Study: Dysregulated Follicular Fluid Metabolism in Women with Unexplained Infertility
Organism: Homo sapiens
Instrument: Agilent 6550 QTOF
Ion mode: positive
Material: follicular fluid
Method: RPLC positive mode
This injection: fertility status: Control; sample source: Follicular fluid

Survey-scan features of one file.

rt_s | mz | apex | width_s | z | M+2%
1162 | 129.068 | 3.1e2 | 7 | - | -
1162 | 101.079 | 2.9e2 | 16 | - | -
1162 | 194.858 | 2.7e2 | 13 | - | -
1163 | 120.049 | 9.5e2 | 67 | - | -
1163 | 149.059 | 8.6e2 | 7 | - | -
1165 | 133.065 | 6.0e2 | 37 | - | -
1165 | 225.109 | 5.3e2 | 35 | - | -
1165 | 151.037 | 5.1e2 | 33 | - | -
1165 | 202.045 | 4.8e2 | 11 | - | -
1165 | 207.135 | 4.4e2 | 7 | - | -
1165 | 171.112 | 3.8e2 | 19 | - | -
1165 | 126.064 | 3.5e2 | 9 | - | -
1165 | 182.015 | 2.6e2 | 12 | - | -
1165 | 248.805 | 2.5e2 | 11 | - | -
1167 | 195.098 | 7.9e2 | 11 | - | -
1167 | 137.040 | 5.5e2 | 8 | - | -
1167 | 155.038 | 5.3e2 | 34 | - | -
1167 | 174.111 | 5.0e2 | 36 | - | -
1167 | 155.115 | 4.9e2 | 12 | - | -
1167 | 198.094 | 4.0e2 | 21 | - | -
1167 | 162.982 | 3.9e2 | 16 | - | -
1167 | 420.656 | 2.9e2 | 11 | - | -
1168 | 145.066 | 7.4e2 | 33 | - | -
1168 | 146.063 | 6.2e2 | 12 | - | -
1168 | 197.077 | 5.5e2 | 38 | - | -
1168 | 118.064 | 4.5e2 | 20 | - | -
1168 | 284.264 | 3.8e2 | 5 | - | -
1168 | 399.309 | 3.7e2 | 45 | - | -
1168 | 189.036 | 3.0e2 | 6 | - | -
1169 | 192.928 | 6.6e2 | 15 | - | -
1169 | 195.063 | 6.1e2 | 124 | - | -
1169 | 209.153 | 3.4e2 | 13 | - | -
1170 | 164.050 | 6.6e2 | 14 | - | -
1170 | 113.131 | 4.6e2 | 20 | - | -
1170 | 145.965 | 4.1e2 | 18 | - | -
1170 | 143.083 | 3.9e2 | 22 | - | -
1170 | 131.117 | 3.7e2 | 8 | - | -
1171 | 195.134 | 5.7e2 | 16 | - | -
1171 | 364.721 | 4.0e2 | 20 | - | -
1171 | 205.049 | 3.8e2 | 25 | - | -
1172 | 149.062 | 7.8e2 | 11 | - | -
1172 | 165.051 | 6.6e2 | 10 | - | -
1172 | 153.058 | 5.8e2 | 11 | - | -
1172 | 115.074 | 4.0e2 | 20 | - | -
1172 | 199.047 | 3.8e2 | 9 | - | -
1172 | 136.045 | 3.8e2 | 11 | - | -
1172 | 175.017 | 3.6e2 | 11 | - | -
1172 | 171.020 | 3.1e2 | 17 | - | -
1173 | 120.101 | 5.1e2 | 23 | - | -
1173 | 232.075 | 4.6e2 | 11 | - | -
1173 | 198.005 | 4.5e2 | 22 | - | -
1173 | 146.090 | 4.2e2 | 23 | - | -
1173 | 202.179 | 3.9e2 | 12 | - | -
1173 | 424.676 | 3.7e2 | 11 | - | -
1173 | 125.041 | 3.2e2 | 9 | - | -
1174 | 159.076 | 9.1e2 | 31 | - | -
1174 | 156.033 | 3.6e2 | 19 | - | -
1174 | 182.080 | 3.6e2 | 11 | - | -
1178 | 171.058 | 4.8e2 | 11 | - | -
1178 | 188.069 | 4.6e2 | 32 | - | -
1178 | 317.010 | 4.5e2 | 10 | - | -
1178 | 168.050 | 3.6e2 | 15 | - | -
1179 | 215.086 | 6.7e2 | 35 | - | -
1179 | 181.083 | 5.1e2 | 8 | - | -
1179 | 211.089 | 4.2e2 | 14 | - | -
1179 | 191.080 | 4.2e2 | 13 | - | -
1179 | 164.920 | 3.9e2 | 23 | - | -
1179 | 129.068 | 3.9e2 | 10 | - | -
1179 | 171.078 | 3.8e2 | 8 | - | -
1180 | 125.095 | 5.6e2 | 11 | - | -
1180 | 117.994 | 3.9e2 | 25 | - | -
1180 | 150.056 | 3.9e2 | 9 | - | -
1181 | 255.106 | 6.8e2 | 143 | - | -
1181 | 148.040 | 6.4e2 | 21 | - | -
1181 | 284.265 | 5.9e2 | 47 | - | -
1181 | 265.060 | 4.1e2 | 21 | - | -
1181 | 158.154 | 3.4e2 | 9 | - | -
1181 | 317.242 | 3.1e2 | 4 | - | -
1182 | 243.923 | 6.2e2 | 63 | - | -
1182 | 248.805 | 4.1e2 | 17 | - | -
1182 | 622.023 | 3.5e2 | 11 | - | -
1183 | 120.047 | 9.9e2 | 24 | - | -
1183 | 112.977 | 5.0e2 | 10 | - | -
1183 | 112.998 | 4.7e2 | 29 | - | -
1183 | 188.069 | 4.5e2 | 15 | - | -
1184 | 154.048 | 8.0e2 | 11 | - | -
1184 | 144.064 | 7.7e2 | 10 | - | -
1184 | 141.090 | 5.6e2 | 36 | - | -
1184 | 310.761 | 4.4e2 | 11 | - | -
1184 | 202.999 | 3.9e2 | 13 | - | -
1184 | 192.017 | 3.9e2 | 13 | - | -
1184 | 265.251 | 3.8e2 | 13 | - | -
1184 | 316.013 | 3.7e2 | 13 | - | -
1184 | 240.027 | 3.5e2 | 16 | - | -
1185 | 110.070 | 1.3e3 | 6 | - | -
1185 | 165.053 | 6.8e2 | 47 | - | -
1185 | 171.061 | 5.2e2 | 26 | - | -
1185 | 173.057 | 4.1e2 | 11 | - | -
1185 | 118.064 | 3.9e2 | 7 | - | -
1188 | 153.057 | 6.9e2 | 58 | - | -
